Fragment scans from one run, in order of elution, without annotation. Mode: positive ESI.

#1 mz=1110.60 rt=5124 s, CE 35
547.422 34
678.633 20
812.471 16
1020.993 10
1050.816 7
1052.097 100
1059.797 21
1084.998 38
1087.180 22

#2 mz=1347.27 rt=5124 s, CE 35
630.647 77
1165.712 100

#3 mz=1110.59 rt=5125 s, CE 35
1084.803 76
1086.621 99
1092.316 100

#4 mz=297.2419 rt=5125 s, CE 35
221.107 5
237.184 6
239.122 6
279.142 100

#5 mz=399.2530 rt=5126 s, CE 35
156.901 6
171.077 5
199.126 24
227.039 6
255.171 27
256.072 8
268.029 9
269.288 9
275.148 14
277.247 10
283.330 30
285.164 28
297.243 35
299.308 14
310.368 13
311.268 31
313.180 14
325.382 16
337.203 5
339.935 14
347.336 8
370.896 7
381.321 100
382.134 10

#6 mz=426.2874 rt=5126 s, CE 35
312.123 5
324.323 5
339.159 7
380.238 6
390.215 7
391.176 8
408.147 100
409.194 10

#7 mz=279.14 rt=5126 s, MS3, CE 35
71.289 6
83.212 9
98.917 7
105.019 10
108.967 16
120.922 12
123.202 6
124.986 15
137.174 13
147.127 18
151.040 18
159.180 6
161.029 11
165.030 32
169.013 38
183.210 26
185.314 10
187.258 10
203.115 56
205.436 14
209.338 6
220.224 6
221.206 52
233.255 14
234.481 9
237.482 23
243.237 84
261.249 100

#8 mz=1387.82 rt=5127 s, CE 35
485.403 100
596.889 59
1036.440 59

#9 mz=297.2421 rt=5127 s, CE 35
197.117 7
211.151 4
239.213 17
243.050 6
261.177 5
279.269 100
288.097 4

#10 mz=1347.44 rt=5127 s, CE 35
765.973 100
787.282 28
880.318 20
933.797 30

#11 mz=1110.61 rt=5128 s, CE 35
451.509 12
578.461 4
827.388 13
904.769 19
910.734 20
1013.311 17
1064.538 15
1092.382 100

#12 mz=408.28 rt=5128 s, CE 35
216.175 4
217.087 11
229.289 10
247.993 10
252.855 8
254.082 8
255.153 12
257.186 9
265.268 4
272.239 9
273.264 5
309.276 9
323.303 31
332.148 7
341.248 25
355.159 21
359.324 18
390.394 100
391.210 61

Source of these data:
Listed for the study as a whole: food metagenome, blank sample
Instrument: LTQ-FT (Thermo Fisher Scientific)
Sample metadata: organism: food metagenome; food: Honey
Study: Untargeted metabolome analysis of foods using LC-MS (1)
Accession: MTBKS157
